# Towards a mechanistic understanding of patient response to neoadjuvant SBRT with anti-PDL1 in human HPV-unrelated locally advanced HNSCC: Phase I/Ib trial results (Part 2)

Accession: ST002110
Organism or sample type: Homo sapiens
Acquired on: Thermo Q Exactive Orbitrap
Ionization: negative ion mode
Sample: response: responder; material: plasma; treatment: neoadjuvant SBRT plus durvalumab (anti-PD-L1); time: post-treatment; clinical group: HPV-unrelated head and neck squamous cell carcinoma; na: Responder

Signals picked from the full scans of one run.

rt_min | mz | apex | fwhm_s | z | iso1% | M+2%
0.83 | 206.928 | 3.2e4 | 5 | - | - | -
0.83 | 200.954 | 2.9e4 | 6 | - | - | -
0.83 | 376.907 | 2.9e4 | 3 | - | - | -
0.83 | 272.901 | 2.3e4 | 3 | - | - | -
0.83 | 288.887 | 2.1e4 | 3 | - | - | -
0.83 | 247.056 | 2.0e4 | 7 | - | - | -
0.83 | 238.884 | 2.0e4 | 5 | - | - | -
0.83 | 328.901 | 1.8e4 | 4 | - | - | -
0.83 | 416.899 | 1.8e4 | 3 | - | - | -
0.83 | 506.832 | 1.7e4 | 3 | - | - | -
0.83 | 392.855 | 1.7e4 | 3 | - | - | -
0.83 | 240.947 | 1.5e4 | 4 | - | - | -
0.83 | 458.826 | 1.4e4 | 2 | - | - | -
0.83 | 350.870 | 1.4e4 | 3 | - | - | -
0.83 | 330.880 | 1.4e4 | 3 | - | - | -
0.83 | 216.902 | 1.2e4 | 4 | - | - | -
0.83 | 332.913 | 1.1e4 | 3 | - | - | -
0.83 | 416.842 | 1.1e4 | 2 | - | - | -
0.83 | 286.916 | 1.1e4 | 2 | - | - | -
0.83 | 262.872 | 1.1e4 | 3 | - | - | -
0.83 | 176.043 | 9.3e3 | 3 | - | - | -
0.84 | 188.938 | 1.9e5 | 5 | - | - | -
0.84 | 100.984 | 1.8e5 | 8 | - | - | -
0.84 | 180.925 | 1.6e5 | 5 | - | - | -
0.84 | 234.982 | 1.5e5 | 8 | - | - | -
0.84 | 122.966 | 1.1e5 | 5 | - | - | -
0.84 | 74.960 | 6.9e4 | 8 | - | - | -
0.84 | 246.898 | 6.8e4 | 5 | - | - | -
0.84 | 92.927 | 6.4e4 | 6 | - | - | -
0.84 | 220.918 | 6.2e4 | 4 | - | - | -
0.84 | 166.956 | 5.6e4 | 6 | - | - | -
0.84 | 182.922 | 5.2e4 | 5 | - | - | -
0.84 | 164.977 | 4.6e4 | 5 | - | - | -
0.84 | 182.988 | 4.0e4 | 5 | - | - | -
0.84 | 158.943 | 3.9e4 | 5 | - | - | -
0.84 | 168.972 | 3.6e4 | 7 | - | - | -
0.84 | 94.924 | 3.5e4 | 7 | - | - | -
0.84 | 262.929 | 3.4e4 | 4 | - | - | -
0.84 | 186.938 | 3.1e4 | 7 | - | - | -
0.84 | 178.933 | 3.1e4 | 5 | - | - | -
0.84 | 224.915 | 3.0e4 | 5 | - | - | -
0.84 | 222.915 | 3.0e4 | 6 | - | - | -
0.84 | 244.963 | 3.0e4 | 5 | - | - | -
0.84 | 204.913 | 2.9e4 | 4 | - | - | -
0.84 | 115.000 | 2.7e4 | 7 | - | - | -
0.84 | 154.927 | 2.7e4 | 7 | - | - | -
0.84 | 76.957 | 2.7e4 | 6 | - | - | -
0.84 | 248.978 | 2.6e4 | 7 | - | - | -
0.84 | 272.921 | 2.6e4 | 3 | - | - | -
0.84 | 138.998 | 2.5e4 | 5 | - | - | -
0.84 | 380.940 | 2.4e4 | 5 | - | - | -
0.84 | 198.892 | 2.4e4 | 5 | - | - | -
0.84 | 184.967 | 2.2e4 | 7 | - | - | -
0.84 | 156.964 | 2.1e4 | 7 | - | - | -
0.84 | 310.877 | 2.1e4 | 3 | - | - | -
0.84 | 264.908 | 2.0e4 | 4 | - | - | -
0.84 | 314.927 | 1.9e4 | 10 | - | - | -
0.84 | 202.953 | 1.9e4 | 3 | - | - | -
0.84 | 240.881 | 1.8e4 | 4 | - | - | -
0.84 | 200.889 | 1.7e4 | 4 | - | - | -
0.84 | 124.982 | 1.7e4 | 5 | - | - | -
0.84 | 252.925 | 1.4e4 | 7 | - | - | -
0.84 | 198.936 | 1.4e4 | 4 | - | - | -
0.84 | 136.961 | 1.4e4 | 8 | - | - | -
0.84 | 328.879 | 1.3e4 | 3 | - | - | -
0.84 | 156.954 | 1.2e4 | 7 | - | - | -
0.84 | 220.944 | 1.2e4 | 4 | - | - | -
0.84 | 250.957 | 1.2e4 | 3 | - | - | -
0.84 | 315.924 | 1.1e4 | 7 | - | - | -
0.84 | 167.043 | 1.0e4 | 3 | - | - | -
0.85 | 296.952 | 1.4e4 | 7 | - | - | -
0.85 | 178.902 | 1.2e4 | 4 | - | - | -
0.85 | 266.941 | 1.1e4 | 4 | - | - | -
0.85 | 290.902 | 1.1e4 | 3 | - | - | -
0.85 | 196.935 | 1.0e4 | 4 | - | - | -
0.86 | 99.990 | 4.9e4 | 6 | - | - | -
0.86 | 262.907 | 1.7e4 | 4 | - | - | -
0.86 | 194.905 | 9.1e3 | 2 | - | - | -
0.86 | 135.893 | 2.5e4 | 7 | - | - | -
0.86 | 140.977 | 1.1e4 | 4 | - | - | -
0.87 | 136.890 | 8.1e4 | 7 | - | - | -
0.87 | 202.048 | 6.2e4 | 2 | - | - | -
0.87 | 248.054 | 4.8e4 | 2 | - | - | -
0.87 | 310.978 | 1.6e4 | 6 | - | - | -
0.87 | 132.899 | 1.5e4 | 6 | - | - | -
0.87 | 250.975 | 9.1e3 | 3 | - | - | -
0.88 | 243.062 | 7.0e4 | 3 | - | - | -
0.88 | 240.995 | 2.5e4 | 3 | - | - | -
0.88 | 188.045 | 1.8e4 | 3 | - | - | -
0.88 | 82.016 | 1.4e4 | 27 | - | - | -
0.88 | 107.995 | 1.2e4 | 10 | - | - | -
0.88 | 198.074 | 2.1e5 | 3 | - | - | -
0.88 | 173.007 | 1.7e5 | 3 | - | - | -
0.88 | 170.079 | 8.6e4 | 3 | - | - | -
0.88 | 103.002 | 7.2e4 | 10 | - | - | -
0.88 | 112.986 | 6.5e4 | 8 | - | - | -
0.88 | 278.938 | 5.8e4 | 3 | - | - | -
0.88 | 212.090 | 5.8e4 | 3 | - | - | -
0.88 | 152.022 | 5.4e4 | 3 | - | - | -
0.88 | 238.067 | 3.8e4 | 3 | - | - | -
0.88 | 134.972 | 3.8e4 | 9 | - | - | -
0.88 | 209.079 | 3.2e4 | 3 | - | - | -
0.88 | 208.984 | 2.6e4 | 2 | - | - | -
0.88 | 219.013 | 2.6e4 | 2 | - | - | -
0.88 | 214.069 | 1.9e4 | 2 | - | - | -
0.88 | 156.942 | 1.9e4 | 7 | - | - | -
0.88 | 76.968 | 1.8e4 | 10 | - | - | -
0.88 | 99.924 | 1.3e4 | 2 | - | - | -
0.88 | 98.043 | 1.3e4 | 51 | - | - | -
0.88 | 116.958 | 1.2e4 | 6 | - | - | -
0.88 | 137.891 | 1.2e4 | 6 | - | - | -
0.88 | 156.920 | 1.1e4 | 4 | - | - | -
0.88 | 184.976 | 9.9e3 | 4 | - | - | -
0.89 | 168.052 | 5.2e4 | 7 | - | - | -
0.89 | 162.892 | 4.8e4 | 55 | - | - | -
0.89 | 66.008 | 4.2e4 | 49 | - | - | -
0.89 | 225.074 | 3.9e4 | 9 | - | - | -
0.89 | 159.065 | 1.9e4 | 5 | - | - | -
0.89 | 185.081 | 1.8e4 | 6 | - | - | -
0.89 | 81.033 | 1.7e4 | 4 | - | - | -
0.89 | 107.011 | 1.4e4 | 18 | - | - | -
0.89 | 786.777 | 1.1e4 | 6 | - | - | -
0.89 | 90.932 | 8.6e3 | 5 | - | - | -
0.89 | 118.941 | 7.8e3 | 3 | - | - | -
0.90 | 692.703 | 5.3e4 | 7 | - | - | -
0.90 | 714.685 | 1.7e4 | 4 | - | - | -
0.90 | 762.690 | 1.3e4 | 4 | - | - | -
0.90 | 131.971 | 1.2e4 | 5 | - | - | -
0.90 | 125.096 | 1.1e4 | 2 | - | - | -
0.91 | 146.968 | 7.3e4 | 5 | - | - | -
0.91 | 472.886 | 2.8e4 | 5 | - | - | -
0.91 | 158.892 | 2.1e4 | 48 | - | - | -
0.91 | 261.941 | 1.9e4 | 13 | - | - | -
0.91 | 724.713 | 1.7e4 | 5 | - | - | -
0.91 | 89.946 | 1.4e4 | 5 | - | - | -
0.91 | 84.019 | 1.3e4 | 7 | - | - | -
0.91 | 155.107 | 1.0e4 | 4 | - | - | -
0.91 | 697.748 | 6.8e4 | 9 | - | - | -
0.91 | 674.737 | 4.4e4 | 6 | - | - | -
0.91 | 740.709 | 3.3e4 | 4 | - | - | -
0.91 | 178.958 | 3.2e4 | 5 | - | - | -
0.91 | 848.752 | 1.9e4 | 4 | - | - | -
0.91 | 754.703 | 1.8e4 | 5 | - | - | -
0.91 | 770.718 | 1.2e4 | 8 | - | - | -
0.91 | 210.887 | 1.1e4 | 7 | - | - | -
0.92 | 131.972 | 2.8e4 | 3 | - | - | -
0.92 | 188.904 | 2.6e4 | 7 | - | - | -
0.92 | 764.733 | 1.5e4 | 3 | - | - | -
0.92 | 184.862 | 1.4e4 | 10 | - | - | -
0.92 | 92.032 | 1.4e4 | 51 | - | - | -
0.92 | 752.680 | 1.2e4 | 7 | - | - | -
0.92 | 780.727 | 1.2e4 | 4 | - | - | -
0.93 | 94.979 | 2.4e5 | 13 | - | - | -
0.93 | 90.970 | 4.8e4 | 8 | - | - | -
0.93 | 71.012 | 4.0e4 | 13 | - | - | -
0.93 | 115.002 | 2.6e4 | 9 | - | - | -
0.93 | 246.976 | 1.4e4 | 7 | - | - | -
0.93 | 105.018 | 1.4e4 | 13 | - | - | -
0.93 | 105.959 | 9.6e3 | 2 | - | - | -
0.93 | 670.721 | 1.7e5 | 9 | 1 | 12 | 33
0.93 | 702.732 | 1.3e5 | 9 | 1 | 11 | -
0.93 | 187.006 | 1.0e5 | 11 | - | - | -
0.93 | 656.726 | 6.5e4 | 7 | 1 | 14 | -
0.93 | 718.727 | 5.0e4 | 7 | - | - | -
0.93 | 826.771 | 4.4e4 | 7 | 1 | 22 | -
0.93 | 732.721 | 4.2e4 | 9 | - | - | -
0.93 | 166.896 | 4.1e4 | 9 | - | - | -
0.93 | 764.796 | 3.9e4 | 6 | - | - | -
0.93 | 160.892 | 3.7e4 | 56 | - | - | -
0.93 | 159.893 | 3.5e4 | 56 | - | - | -
0.93 | 248.934 | 1.6e4 | 28 | - | - | -
0.93 | 288.778 | 1.5e4 | 2 | - | - | -
0.93 | 694.701 | 1.4e4 | 6 | - | - | -
0.93 | 148.964 | 1.2e4 | 2 | - | - | -
0.93 | 116.948 | 1.2e4 | 11 | - | - | -
0.93 | 255.087 | 1.0e4 | 4 | - | - | -
0.93 | 712.717 | 9.4e3 | 3 | - | - | -
0.93 | 208.907 | 8.3e3 | 4 | - | - | -
0.94 | 462.842 | 4.2e4 | 10 | - | - | -
0.94 | 716.747 | 3.4e4 | 6 | - | - | -
0.94 | 292.773 | 1.1e4 | 7 | - | - | -
0.97 | 131.070 | 3.7e4 | 13 | - | - | -
0.97 | 155.107 | 1.1e4 | 47 | - | - | -
0.97 | 96.976 | 7.4e3 | 3 | - | - | -
0.97 | 303.952 | 1.4e4 | 11 | - | - | -
0.97 | 128.070 | 7.9e3 | 3 | - | - | -
0.98 | 155.045 | 3.0e4 | 3 | - | - | -
0.98 | 118.003 | 2.1e4 | 21 | - | - | -
0.98 | 202.949 | 2.0e4 | 21 | - | - | -
0.98 | 91.002 | 9.5e3 | 7 | - | - | -
0.98 | 348.001 | 9.5e3 | 3 | - | - | -
0.98 | 90.932 | 9.2e3 | 4 | - | - | -
0.98 | 189.077 | 8.5e3 | 5 | - | - | -
1.00 | 682.754 | 1.5e4 | 9 | - | - | -
1.00 | 153.066 | 9.8e3 | 5 | - | - | -
1.00 | 164.038 | 8.7e3 | 2 | - | - | -
1.00 | 89.013 | 1.2e4 | 51 | - | - | -
1.00 | 123.030 | 8.5e3 | 8 | - | - | -
1.01 | 80.000 | 3.9e4 | 11 | - | - | -
1.01 | 83.000 | 1.3e4 | 46 | - | - | -
1.01 | 144.019 | 7.6e3 | 5 | - | - | -
1.01 | 171.019 | 6.6e3 | 8 | - | - | -
1.02 | 612.762 | 2.1e5 | 2 | 1 | 13 | -
1.02 | 710.738 | 1.5e5 | 9 | 1 | 11 | -
1.02 | 486.865 | 1.5e5 | 4 | 1 | 13 | -
1.02 | 694.766 | 1.5e5 | 9 | 1 | 17 | -
1.02 | 253.809 | 1.3e5 | 53 | - | - | -
1.02 | 502.860 | 1.2e5 | 3 | 1 | 11 | -
1.02 | 400.865 | 1.1e5 | 3 | - | - | -
1.02 | 696.715 | 1.0e5 | 4 | 1 | 14 | -
1.02 | 742.721 | 8.9e4 | 3 | 1 | 18 | -
1.02 | 474.865 | 7.5e4 | 3 | - | - | -
1.02 | 740.675 | 6.4e4 | 2 | - | - | -
1.02 | 648.739 | 5.7e4 | 6 | - | - | -
1.02 | 194.891 | 5.6e4 | 5 | - | - | -
1.02 | 456.855 | 4.9e4 | 3 | - | - | -
1.02 | 518.855 | 4.9e4 | 3 | - | - | -
1.02 | 726.742 | 4.6e4 | 3 | - | - | -
1.02 | 650.711 | 4.3e4 | 10 | - | - | -
1.02 | 740.759 | 4.2e4 | 3 | 1 | 26 | -
1.02 | 358.953 | 3.9e4 | 4 | - | - | -
1.02 | 748.737 | 3.8e4 | 4 | - | - | -
1.02 | 481.886 | 3.5e4 | 4 | - | - | -
1.02 | 730.698 | 3.2e4 | 5 | - | - | -
1.02 | 712.687 | 3.1e4 | 5 | 1 | 25 | -
1.02 | 590.753 | 2.0e4 | 9 | - | - | -
1.02 | 231.937 | 2.0e4 | 6 | - | - | -
1.02 | 650.737 | 1.9e4 | 3 | - | - | -
1.02 | 675.758 | 1.9e4 | 3 | - | - | -
1.02 | 636.759 | 1.8e4 | 5 | - | - | -
1.02 | 860.708 | 1.7e4 | 5 | - | - | -
1.02 | 708.749 | 1.7e4 | 4 | - | - | -
1.02 | 775.706 | 1.6e4 | 3 | - | - | -
1.02 | 162.967 | 1.6e4 | 2 | - | - | -
1.02 | 698.749 | 1.4e4 | 9 | - | - | -
1.02 | 718.699 | 1.4e4 | 9 | - | - | -
1.02 | 704.772 | 1.3e4 | 3 | - | - | -
1.02 | 778.717 | 1.3e4 | 8 | - | - | -
1.02 | 652.742 | 1.2e4 | 5 | - | - | -
1.02 | 210.900 | 1.2e4 | 8 | - | - | -
1.02 | 842.735 | 1.2e4 | 2 | - | - | -
1.02 | 199.097 | 1.1e4 | 8 | - | - | -
1.02 | 475.813 | 1.1e4 | 3 | - | - | -
1.02 | 810.707 | 1.1e4 | 2 | - | - | -
1.02 | 774.708 | 1.1e4 | 2 | - | - | -
1.02 | 330.958 | 1.1e4 | 2 | - | - | -
1.02 | 349.916 | 1.0e4 | 2 | - | - | -
1.02 | 162.030 | 9.2e3 | 3 | - | - | -
1.03 | 756.736 | 7.2e4 | 3 | 1 | 16 | -
1.03 | 770.751 | 2.6e4 | 3 | - | - | -
1.03 | 384.783 | 2.5e4 | 8 | - | - | -
1.03 | 415.828 | 2.4e4 | 3 | - | - | -
1.03 | 310.775 | 2.2e4 | 3 | - | - | -
1.03 | 724.775 | 1.5e4 | 9 | - | - | -
1.03 | 764.702 | 1.5e4 | 4 | - | - | -
1.03 | 686.689 | 1.4e4 | 10 | - | - | -
1.03 | 314.964 | 1.4e4 | 3 | - | - | -
1.03 | 346.953 | 1.2e4 | 4 | - | - | -
1.03 | 338.769 | 1.2e4 | 3 | - | - | -
1.03 | 760.692 | 1.1e4 | 3 | - | - | -
1.03 | 90.008 | 6.6e4 | 18 | - | - | -
1.03 | 97.003 | 4.4e4 | 38 | - | - | -
1.03 | 120.019 | 4.0e4 | 53 | - | - | -
1.03 | 754.773 | 1.5e4 | 4 | - | - | -
1.03 | 124.998 | 1.4e4 | 4 | - | - | -
1.03 | 121.998 | 1.3e4 | 26 | - | - | -
1.03 | 142.025 | 9.2e3 | 7 | - | - | -
1.04 | 124.014 | 5.1e4 | 43 | - | - | -
1.05 | 145.051 | 1.7e4 | 8 | - | - | -
1.05 | 132.019 | 1.2e4 | 38 | - | - | -
1.05 | 98.011 | 8.0e3 | 13 | - | - | -
1.05 | 125.059 | 6.8e3 | 3 | - | - | -
1.05 | 177.041 | 6.4e3 | 5 | - | - | -
1.06 | 201.025 | 1.4e5 | 13 | 1 | 12 | -
1.06 | 198.839 | 7.3e4 | 42 | - | - | -
1.06 | 159.014 | 3.2e4 | 12 | - | - | -
1.06 | 313.826 | 1.8e4 | 51 | - | - | -
1.06 | 189.979 | 1.1e4 | 15 | - | - | -
1.06 | 168.998 | 9.4e3 | 14 | - | - | -
1.06 | 176.949 | 9.0e3 | 25 | - | - | -
1.06 | 151.039 | 8.4e3 | 10 | - | - | -
1.06 | 116.948 | 8.3e3 | 6 | - | - | -
1.07 | 91.029 | 2.2e5 | 13 | - | - | -
1.07 | 196.842 | 1.2e5 | 41 | - | - | -
1.07 | 144.998 | 6.3e4 | 13 | 1 | 13 | 15
1.07 | 127.013 | 2.2e4 | 52 | - | - | -
1.07 | 102.987 | 2.1e4 | 8 | - | - | -
1.07 | 148.948 | 1.4e4 | 11 | - | - | -
1.07 | 184.976 | 1.4e4 | 16 | - | - | -
1.07 | 129.018 | 1.4e4 | 26 | - | - | -
1.07 | 240.981 | 1.3e4 | 10 | - | - | -
1.07 | 93.027 | 1.2e4 | 45 | - | - | -
1.07 | 164.038 | 1.2e4 | 3 | - | - | -
1.07 | 116.971 | 8.3e3 | 15 | - | - | -
1.07 | 152.977 | 3.5e4 | 10 | - | - | -
1.07 | 94.003 | 3.3e4 | 43 | - | - | -
1.07 | 162.967 | 3.2e4 | 9 | - | - | -
1.07 | 173.994 | 2.6e4 | 12 | - | - | -
1.07 | 212.932 | 1.2e4 | 9 | - | - | -
1.07 | 248.978 | 1.1e4 | 9 | - | - | -
1.07 | 234.983 | 1.0e4 | 7 | - | - | -
1.07 | 120.953 | 8.4e3 | 6 | - | - | -
1.07 | 151.061 | 8.0e3 | 39 | - | - | -
1.07 | 190.954 | 7.7e3 | 5 | - | - | -
1.07 | 142.995 | 6.8e3 | 3 | - | - | -
1.08 | 270.960 | 6.8e3 | 5 | - | - | -
1.09 | 187.009 | 1.7e5 | 12 | - | - | -
1.09 | 158.977 | 1.5e5 | 16 | 1 | 12 | -
1.09 | 267.073 | 1.1e5 | 4 | 1 | 8 | -
1.09 | 174.991 | 1.1e5 | 17 | - | - | -
1.09 | 130.982 | 6.2e4 | 10 | 1 | 10 | 96
1.09 | 90.970 | 6.1e4 | 10 | - | - | -
1.09 | 274.972 | 5.2e4 | 10 | - | - | -
1.09 | 218.006 | 3.4e4 | 21 | - | - | -
1.09 | 270.975 | 3.0e4 | 11 | - | - | -
1.09 | 208.960 | 2.7e4 | 16 | - | - | -
1.09 | 189.006 | 2.5e4 | 14 | - | - | -
1.09 | 164.956 | 2.4e4 | 11 | - | - | -
1.09 | 293.942 | 2.2e4 | 38 | - | - | -
1.09 | 203.022 | 2.0e4 | 12 | - | - | -
1.09 | 117.003 | 1.6e4 | 27 | - | - | -
1.09 | 222.976 | 1.5e4 | 11 | - | - | -
1.09 | 248.924 | 1.4e4 | 12 | - | - | -
1.09 | 150.953 | 1.3e4 | 40 | - | - | -
1.09 | 193.072 | 1.2e4 | 46 | - | - | -
1.09 | 220.995 | 1.2e4 | 21 | - | - | -
1.09 | 175.963 | 1.1e4 | 42 | - | - | -
1.09 | 204.944 | 1.1e4 | 18 | - | - | -
1.09 | 176.983 | 1.0e4 | 9 | - | - | -
1.09 | 254.997 | 9.9e3 | 10 | - | - | -
1.09 | 252.925 | 9.8e3 | 5 | - | - | -
1.09 | 154.927 | 9.7e3 | 24 | - | - | -
1.09 | 259.007 | 9.6e3 | 3 | - | - | -
1.09 | 230.982 | 9.6e3 | 21 | - | - | -
1.09 | 150.937 | 9.4e3 | 6 | - | - | -
1.09 | 180.972 | 9.3e3 | 14 | - | - | -
1.09 | 83.032 | 8.6e3 | 14 | - | - | -
1.09 | 169.011 | 6.9e3 | 5 | - | - | -
1.09 | 232.946 | 6.4e3 | 3 | - | - | -
1.09 | 177.077 | 6.3e3 | 8 | - | - | -
1.10 | 91.029 | 2.2e5 | 4 | - | - | -
1.10 | 118.965 | 1.5e5 | 38 | - | - | -
1.10 | 214.948 | 3.6e4 | 18 | - | - | -
1.10 | 228.964 | 2.8e4 | 10 | - | - | -
1.10 | 220.960 | 2.1e4 | 43 | - | - | -
1.10 | 150.947 | 2.0e4 | 37 | - | - | -
1.10 | 332.945 | 2.0e4 | 18 | - | - | -
1.10 | 246.977 | 1.9e4 | 10 | - | - | -
1.10 | 296.953 | 1.4e4 | 16 | - | - | -
1.10 | 108.936 | 1.4e4 | 23 | - | - | -
1.10 | 238.953 | 1.4e4 | 15 | - | - | -
1.10 | 226.965 | 1.1e4 | 9 | - | - | -
1.10 | 248.909 | 1.1e4 | 10 | - | - | -
1.10 | 222.955 | 1.0e4 | 39 | - | - | -
1.10 | 242.979 | 9.7e3 | 12 | - | - | -
1.10 | 262.939 | 9.7e3 | 8 | - | - | -
1.10 | 111.044 | 7.4e3 | 16 | - | - | -
1.11 | 94.924 | 1.3e4 | 39 | - | - | -
1.11 | 280.920 | 9.5e3 | 13 | - | - | -
1.11 | 236.971 | 2.2e4 | 20 | - | - | -
1.11 | 206.979 | 1.8e4 | 17 | - | - | -
1.11 | 169.910 | 1.1e4 | 18 | - | - | -
1.11 | 180.921 | 1.0e4 | 30 | - | - | -
1.11 | 191.056 | 7.5e3 | 37 | - | - | -
1.11 | 316.967 | 7.3e3 | 10 | - | - | -
1.11 | 315.925 | 6.8e3 | 6 | - | - | -
1.11 | 194.988 | 6.0e3 | 4 | - | - | -
1.11 | 219.006 | 5.8e3 | 3 | - | - | -
1.12 | 131.035 | 1.6e4 | 11 | - | - | -
1.12 | 260.941 | 1.1e4 | 10 | - | - | -
1.12 | 156.998 | 7.7e3 | 13 | - | - | -
1.12 | 190.987 | 7.5e3 | 2 | - | - | -
1.13 | 224.938 | 3.0e4 | 37 | - | - | -
1.13 | 232.997 | 1.4e4 | 19 | - | - | -
1.13 | 226.927 | 1.4e4 | 29 | - | - | -
1.13 | 155.960 | 1.3e4 | 40 | - | - | -
1.13 | 196.943 | 1.3e4 | 35 | - | - | -
1.13 | 170.960 | 1.2e4 | 18 | - | - | -
1.13 | 172.976 | 1.1e4 | 18 | - | - | -
1.13 | 161.979 | 9.5e3 | 21 | - | - | -
1.13 | 161.947 | 8.8e3 | 22 | - | - | -
1.13 | 304.950 | 8.1e3 | 8 | - | - | -
1.13 | 94.040 | 7.5e3 | 4 | - | - | -
1.13 | 131.972 | 7.2e3 | 3 | - | - | -
1.13 | 152.944 | 6.9e3 | 7 | - | - | -
1.14 | 108.019 | 8.3e4 | 53 | - | - | -
1.14 | 136.931 | 5.4e4 | 40 | - | - | -
1.14 | 160.938 | 2.2e4 | 42 | - | - | -
1.14 | 90.932 | 2.0e4 | 40 | - | - | -
1.14 | 290.935 | 1.8e4 | 14 | - | - | -
1.14 | 302.952 | 9.3e3 | 17 | - | - | -
1.14 | 132.922 | 9.3e3 | 35 | - | - | -
1.14 | 288.936 | 8.5e3 | 8 | - | - | -
1.14 | 137.054 | 8.3e3 | 5 | - | - | -
1.14 | 153.066 | 7.1e3 | 13 | - | - | -
1.14 | 203.982 | 6.9e3 | 26 | - | - | -
1.14 | 358.923 | 6.6e3 | 2 | - | - | -
1.14 | 176.046 | 6.5e3 | 6 | - | - | -
1.15 | 192.958 | 1.1e4 | 25 | - | - | -
1.15 | 162.030 | 8.4e3 | 8 | - | - | -
